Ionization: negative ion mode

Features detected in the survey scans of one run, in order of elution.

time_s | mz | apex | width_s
428 | 135.898 | 1.0e1 | 4
428 | 603.320 | 7.1e0 | 3
429 | 115.920 | 3.5e1 | 20
429 | 262.861 | 1.3e1 | 4
430 | 174.871 | 1.6e1 | 4
430 | 173.868 | 1.0e1 | 4
430 | 142.949 | 4.1e0 | 6
430 | 102.948 | 3.0e1 | 15
430 | 235.919 | 5.1e0 | 5
431 | 101.940 | 9.3e0 | 3
431 | 613.258 | 1.7e1 | 5
432 | 125.931 | 9.1e0 | 4
432 | 129.934 | 5.1e0 | 3
432 | 118.991 | 5.1e0 | 4
432 | 127.942 | 3.0e0 | 4
433 | 117.930 | 1.9e1 | 5
433 | 190.928 | 7.1e0 | 5
433 | 102.951 | 3.0e1 | 8
434 | 122.899 | 4.1e0 | 4
436 | 134.987 | 1.2e1 | 7
436 | 143.987 | 4.1e0 | 4
437 | 102.948 | 3.1e1 | 5
437 | 135.903 | 1.3e1 | 3
437 | 178.976 | 1.0e1 | 8
437 | 187.857 | 1.0e1 | 4
438 | 125.876 | 1.9e1 | 12
438 | 112.988 | 6.1e0 | 5
439 | 125.872 | 1.8e1 | 8
439 | 137.009 | 3.6e1 | 23
439 | 183.014 | 1.4e1 | 5
440 | 173.871 | 1.6e1 | 7
440 | 206.973 | 2.3e1 | 18
440 | 135.892 | 6.5e0 | 3
440 | 104.924 | 4.1e0 | 4
441 | 100.932 | 2.6e1 | 8
441 | 114.931 | 8.4e0 | 5
441 | 478.088 | 5.1e0 | 4
441 | 117.930 | 1.5e1 | 3
441 | 218.869 | 1.2e1 | 3
441 | 492.094 | 1.1e1 | 9
441 | 122.896 | 6.0e0 | 4
442 | 925.402 | 3.0e0 | 4
442 | 458.155 | 1.8e1 | 5
443 | 102.950 | 3.1e1 | 5
443 | 112.983 | 6.1e0 | 4
445 | 103.922 | 1.6e1 | 6
445 | 114.939 | 1.2e1 | 6
445 | 352.852 | 1.1e1 | 4
445 | 190.924 | 9.1e0 | 5
445 | 134.989 | 1.1e1 | 5
445 | 173.865 | 8.1e0 | 4
445 | 263.866 | 7.1e0 | 4
445 | 162.839 | 6.9e0 | 3
445 | 229.025 | 5.1e0 | 5
445 | 113.935 | 3.0e0 | 4
446 | 183.015 | 1.6e1 | 5
446 | 242.173 | 1.9e1 | 3
446 | 145.929 | 1.5e1 | 3
446 | 678.135 | 5.1e0 | 3
447 | 223.052 | 3.0e0 | 5
448 | 137.011 | 3.4e1 | 7
448 | 127.871 | 1.7e1 | 2
448 | 141.867 | 9.1e0 | 5
448 | 206.974 | 2.4e1 | 11
448 | 172.866 | 1.5e1 | 5
448 | 162.979 | 1.5e1 | 12
448 | 707.333 | 1.2e1 | 6
450 | 114.934 | 1.1e1 | 3
450 | 134.898 | 9.1e0 | 4
450 | 689.345 | 2.5e1 | 3
451 | 458.155 | 3.4e1 | 4
451 | 329.235 | 2.2e1 | 7
451 | 576.078 | 1.5e1 | 3
451 | 160.844 | 9.1e0 | 5
451 | 218.867 | 1.1e1 | 6
452 | 146.939 | 2.1e1 | 11
452 | 128.929 | 3.0e0 | 4
452 | 225.901 | 7.1e0 | 4
452 | 161.854 | 5.7e0 | 6
453 | 173.871 | 1.2e1 | 10
453 | 187.854 | 1.3e1 | 5
453 | 101.942 | 7.5e0 | 2
454 | 102.949 | 2.7e1 | 6
454 | 125.927 | 1.1e1 | 10
454 | 122.894 | 6.1e0 | 4
455 | 117.928 | 2.0e1 | 9
455 | 135.900 | 7.1e0 | 7
456 | 178.977 | 1.0e1 | 5
456 | 143.096 | 4.1e0 | 3
456 | 137.010 | 3.3e1 | 5
456 | 172.861 | 6.1e0 | 4
457 | 218.867 | 1.3e1 | 3
457 | 114.938 | 9.3e0 | 6
457 | 136.894 | 1.0e1 | 8
457 | 216.854 | 6.1e0 | 4
459 | 127.876 | 1.0e1 | 5
459 | 206.970 | 1.7e1 | 8
460 | 174.881 | 1.3e1 | 5
460 | 187.849 | 7.0e0 | 5
460 | 548.064 | 6.1e0 | 4
461 | 217.865 | 1.0e1 | 5
461 | 117.925 | 1.6e1 | 8
461 | 687.277 | 3.0e0 | 5
462 | 127.867 | 1.5e1 | 13
462 | 469.234 | 6.1e0 | 3
462 | 263.863 | 5.1e0 | 3
462 | 162.986 | 1.3e1 | 9
462 | 352.844 | 8.1e0 | 4
463 | 723.358 | 1.3e1 | 2
463 | 960.359 | 6.1e0 | 5
463 | 531.272 | 4.1e0 | 3
464 | 183.013 | 1.7e1 | 2
464 | 125.927 | 1.2e1 | 5
464 | 122.899 | 6.1e0 | 6
464 | 117.934 | 1.4e1 | 3
464 | 162.832 | 5.7e0 | 6
465 | 218.863 | 1.0e1 | 5
466 | 206.975 | 1.8e1 | 8
466 | 118.997 | 9.5e0 | 11
467 | 129.868 | 6.1e0 | 4
467 | 127.936 | 6.1e0 | 6
467 | 137.007 | 3.8e1 | 32
467 | 145.930 | 1.7e1 | 9
467 | 119.915 | 4.1e0 | 4
468 | 117.929 | 1.9e1 | 8
469 | 190.921 | 1.0e1 | 7
469 | 134.987 | 9.1e0 | 8
469 | 705.326 | 9.1e0 | 8
469 | 174.879 | 7.1e0 | 4
469 | 100.933 | 2.5e1 | 30
469 | 103.920 | 1.8e1 | 14
472 | 145.931 | 1.8e1 | 4
472 | 173.870 | 1.7e1 | 5
472 | 118.934 | 1.1e1 | 6
472 | 125.928 | 1.1e1 | 6
472 | 178.979 | 1.0e1 | 5
472 | 102.949 | 3.1e1 | 17
472 | 104.926 | 3.0e0 | 5
473 | 206.977 | 1.8e1 | 3
473 | 174.874 | 1.2e1 | 4
474 | 144.924 | 1.2e1 | 4
474 | 187.853 | 1.0e1 | 3
474 | 141.866 | 7.1e0 | 3
474 | 170.872 | 3.0e0 | 4
475 | 206.974 | 2.0e1 | 6
475 | 127.875 | 1.5e1 | 3
475 | 103.917 | 1.4e1 | 4
475 | 677.131 | 7.1e0 | 4
476 | 195.817 | 5.1e0 | 6
477 | 178.983 | 1.2e1 | 5
478 | 134.898 | 1.8e1 | 8
478 | 162.984 | 1.4e1 | 11
478 | 123.905 | 7.1e0 | 5
478 | 134.893 | 1.4e1 | 7
478 | 183.016 | 1.2e1 | 17
478 | 118.928 | 7.5e0 | 9
479 | 518.104 | 1.4e1 | 6
479 | 112.989 | 5.9e0 | 5
480 | 679.035 | 1.4e1 | 6
480 | 534.110 | 3.8e1 | 8
481 | 190.930 | 5.1e0 | 5
481 | 206.972 | 1.4e1 | 3
481 | 199.852 | 7.1e0 | 4
481 | 619.023 | 5.1e0 | 3
481 | 751.353 | 4.1e0 | 4
483 | 564.095 | 2.2e1 | 7
483 | 159.862 | 5.1e0 | 5
483 | 127.938 | 4.4e0 | 9
483 | 476.100 | 1.6e1 | 6
483 | 218.873 | 1.2e1 | 6
483 | 118.989 | 7.1e0 | 6
484 | 499.247 | 1.4e1 | 5
484 | 160.854 | 9.1e0 | 5
484 | 173.875 | 1.0e1 | 5
485 | 352.841 | 8.1e0 | 5
485 | 151.873 | 5.1e0 | 5
485 | 677.129 | 4.1e0 | 7
485 | 134.985 | 9.1e0 | 8
485 | 215.871 | 8.6e0 | 4
485 | 560.113 | 6.1e0 | 4
486 | 199.854 | 7.1e0 | 5
486 | 134.894 | 1.3e1 | 6
486 | 153.873 | 5.1e0 | 5
488 | 206.976 | 2.1e1 | 7
488 | 145.931 | 1.5e1 | 7
488 | 144.925 | 1.5e1 | 7
488 | 135.900 | 1.1e1 | 8
488 | 100.932 | 2.2e1 | 6
490 | 118.989 | 6.1e0 | 4
490 | 113.928 | 3.0e0 | 3
490 | 114.937 | 8.1e0 | 3
490 | 270.870 | 5.1e0 | 4
491 | 517.103 | 1.3e1 | 9
492 | 165.906 | 3.5e0 | 5
492 | 117.929 | 2.6e1 | 27
492 | 135.902 | 9.1e0 | 2
493 | 102.952 | 2.0e1 | 6
493 | 143.988 | 3.0e0 | 6
493 | 562.102 | 3.7e1 | 6
494 | 137.009 | 3.6e1 | 24
494 | 511.257 | 1.7e1 | 5
494 | 125.931 | 1.1e1 | 12
494 | 473.103 | 4.1e0 | 4
494 | 122.893 | 7.2e0 | 8
494 | 722.348 | 5.1e0 | 5
494 | 180.863 | 3.0e0 | 4
495 | 563.106 | 3.4e1 | 10
495 | 160.845 | 8.1e0 | 7
495 | 272.791 | 7.1e0 | 3
495 | 565.116 | 7.1e0 | 4
495 | 500.252 | 3.0e0 | 5
496 | 103.923 | 2.1e1 | 6
496 | 689.339 | 4.5e1 | 5
496 | 118.935 | 7.1e0 | 3
496 | 190.922 | 6.1e0 | 4
497 | 125.874 | 3.0e1 | 31
497 | 173.873 | 2.4e1 | 6
497 | 169.893 | 4.1e0 | 4
497 | 135.895 | 9.1e0 | 5
497 | 187.847 | 8.1e0 | 9
497 | 118.989 | 7.7e0 | 6
497 | 123.899 | 7.1e0 | 4
498 | 691.340 | 1.8e1 | 5
499 | 127.872 | 1.8e1 | 4
499 | 112.985 | 7.1e0 | 5
499 | 165.908 | 4.1e0 | 3
501 | 272.788 | 8.1e0 | 4
502 | 159.879 | 5.1e0 | 5
502 | 143.867 | 4.3e0 | 4
502 | 721.367 | 7.1e0 | 4
502 | 162.887 | 4.1e0 | 5
502 | 199.808 | 2.5e0 | 4
503 | 134.897 | 1.5e1 | 4
503 | 125.929 | 1.4e1 | 3
503 | 174.878 | 1.4e1 | 14
504 | 100.933 | 3.1e1 | 20
504 | 206.968 | 1.7e1 | 4
504 | 101.936 | 1.0e1 | 5
505 | 144.920 | 1.3e1 | 5
505 | 112.985 | 6.1e0 | 5
506 | 129.868 | 7.1e0 | 6
507 | 114.937 | 1.5e1 | 6
507 | 163.908 | 3.8e0 | 3
507 | 118.901 | 3.0e0 | 3
508 | 125.924 | 1.2e1 | 4
508 | 136.887 | 5.5e0 | 4
508 | 101.938 | 1.2e1 | 4
508 | 199.804 | 3.0e0 | 4
511 | 134.893 | 1.5e1 | 14
511 | 178.976 | 1.1e1 | 10
511 | 118.993 | 7.1e0 | 4
512 | 262.857 | 1.2e1 | 9
513 | 141.866 | 1.0e1 | 10
513 | 146.936 | 1.8e1 | 4
513 | 157.868 | 5.1e0 | 5
514 | 118.931 | 9.5e0 | 5
514 | 173.867 | 1.6e1 | 5
514 | 122.895 | 7.1e0 | 7
515 | 146.940 | 2.1e1 | 8
515 | 178.984 | 7.1e0 | 4
516 | 405.279 | 7.1e0 | 8
516 | 307.843 | 5.1e0 | 3
517 | 125.927 | 1.6e1 | 6
517 | 162.839 | 1.1e1 | 6
517 | 118.994 | 9.1e0 | 7
517 | 225.799 | 3.0e0 | 4
518 | 262.862 | 1.1e1 | 5
518 | 469.784 | 7.5e0 | 4
518 | 245.805 | 3.9e0 | 5
518 | 128.930 | 3.6e0 | 4
519 | 127.874 | 1.8e1 | 5
519 | 198.868 | 6.1e0 | 4
519 | 135.899 | 1.1e1 | 5
520 | 117.926 | 2.5e1 | 17
520 | 161.859 | 1.6e1 | 3
520 | 677.154 | 3.0e0 | 4
521 | 207.831 | 6.1e0 | 5
521 | 101.939 | 1.1e1 | 5
521 | 160.907 | 4.1e0 | 5
522 | 102.948 | 3.3e1 | 81
522 | 125.930 | 1.8e1 | 5
522 | 187.851 | 1.1e1 | 7
522 | 165.911 | 4.1e0 | 5
522 | 113.927 | 3.0e0 | 6
522 | 160.899 | 6.1e0 | 4
523 | 146.939 | 2.0e1 | 5
523 | 134.987 | 1.2e1 | 8
524 | 160.843 | 1.0e1 | 4
524 | 205.840 | 5.1e0 | 4
524 | 134.893 | 1.5e1 | 6
524 | 349.174 | 8.6e0 | 5
525 | 103.920 | 1.6e1 | 11
525 | 178.982 | 8.4e0 | 4
525 | 126.935 | 4.1e0 | 9
526 | 123.900 | 1.0e1 | 5
526 | 333.771 | 3.0e0 | 4
526 | 144.918 | 2.0e1 | 6
526 | 118.925 | 6.1e0 | 4
527 | 144.923 | 2.0e1 | 9
527 | 137.011 | 3.3e1 | 4
527 | 127.869 | 1.9e1 | 26
527 | 122.897 | 6.8e0 | 5
527 | 110.948 | 6.1e0 | 3
527 | 118.995 | 6.1e0 | 7
528 | 206.977 | 2.1e1 | 8
528 | 170.831 | 6.1e0 | 6
529 | 114.936 | 1.6e1 | 25
529 | 162.986 | 1.4e1 | 6
530 | 159.870 | 1.1e1 | 4
530 | 190.883 | 5.1e0 | 7
531 | 206.826 | 5.1e0 | 5
531 | 128.928 | 5.1e0 | 5
531 | 122.890 | 9.1e0 | 5
531 | 344.853 | 5.1e0 | 5
531 | 179.840 | 4.1e0 | 4
532 | 103.916 | 1.6e1 | 6
533 | 125.876 | 3.6e1 | 11
533 | 229.018 | 5.1e0 | 5
533 | 145.931 | 1.3e1 | 5
533 | 576.090 | 4.4e0 | 5
533 | 972.331 | 4.1e0 | 3
533 | 187.974 | 4.1e0 | 7
534 | 174.869 | 1.3e1 | 4
534 | 352.846 | 5.1e0 | 4
534 | 146.936 | 1.7e1 | 3
534 | 178.978 | 9.1e0 | 5
534 | 129.868 | 5.1e0 | 8
535 | 100.933 | 2.3e1 | 21
535 | 123.899 | 8.4e0 | 6
535 | 188.853 | 4.9e0 | 3
535 | 164.839 | 4.1e0 | 3
536 | 155.868 | 5.1e0 | 5
536 | 160.911 | 4.1e0 | 4
536 | 171.930 | 4.1e0 | 4
537 | 556.015 | 3.2e1 | 6
538 | 103.921 | 1.8e1 | 15
538 | 659.031 | 6.1e0 | 3
538 | 647.325 | 5.5e1 | 3
538 | 510.028 | 3.8e1 | 4
538 | 631.025 | 1.4e1 | 4
538 | 218.873 | 8.1e0 | 6
539 | 512.035 | 2.7e1 | 6
539 | 520.069 | 2.6e1 | 3
539 | 628.000 | 6.1e0 | 5
540 | 122.894 | 5.1e0 | 3
540 | 137.009 | 4.0e1 | 66
540 | 555.998 | 2.4e1 | 5
540 | 134.901 | 1.3e1 | 5
540 | 127.944 | 6.1e0 | 5
541 | 162.983 | 1.5e1 | 4
541 | 187.985 | 5.9e0 | 6
541 | 379.789 | 4.1e0 | 4
541 | 112.990 | 8.6e0 | 5
541 | 680.008 | 7.8e0 | 5
541 | 162.838 | 6.1e0 | 4
542 | 100.932 | 2.3e1 | 5
542 | 528.091 | 1.8e1 | 5
542 | 648.319 | 9.1e0 | 5
543 | 393.189 | 8.4e0 | 6
543 | 122.891 | 7.1e0 | 6
543 | 199.800 | 4.1e0 | 4
544 | 145.928 | 2.2e1 | 7
544 | 144.922 | 2.0e1 | 8
544 | 125.929 | 1.6e1 | 10
545 | 520.062 | 2.4e1 | 4
545 | 206.973 | 2.1e1 | 10
545 | 438.087 | 1.5e1 | 5
545 | 134.988 | 1.4e1 | 6
545 | 502.107 | 1.0e1 | 5
545 | 135.898 | 9.1e0 | 7
545 | 161.862 | 6.9e0 | 4
546 | 237.113 | 1.3e1 | 3
546 | 293.179 | 5.1e1 | 10
546 | 221.156 | 4.9e1 | 10
546 | 125.872 | 2.1e1 | 5
546 | 222.162 | 1.0e1 | 3
546 | 146.892 | 7.1e0 | 5
546 | 216.852 | 6.9e0 | 4
547 | 580.069 | 8.1e0 | 8
548 | 141.866 | 8.1e0 | 6
548 | 197.809 | 6.1e0 | 4
548 | 585.009 | 1.0e1 | 5
548 | 118.992 | 6.1e0 | 7
549 | 174.874 | 1.7e1 | 8
549 | 183.015 | 1.4e1 | 7
549 | 501.130 | 1.4e1 | 10
549 | 123.903 | 9.1e0 | 4
549 | 225.891 | 7.1e0 | 5
549 | 528.086 | 1.5e1 | 8
549 | 161.865 | 8.9e0 | 4
549 | 129.875 | 5.1e0 | 7
550 | 162.983 | 1.0e1 | 7
550 | 511.088 | 1.8e1 | 4
551 | 206.972 | 1.5e1 | 4
552 | 393.192 | 1.0e1 | 10
552 | 117.931 | 2.4e1 | 4
552 | 127.933 | 6.1e0 | 6
553 | 438.098 | 1.5e1 | 4
553 | 134.993 | 9.1e0 | 4
553 | 168.837 | 5.5e0 | 3
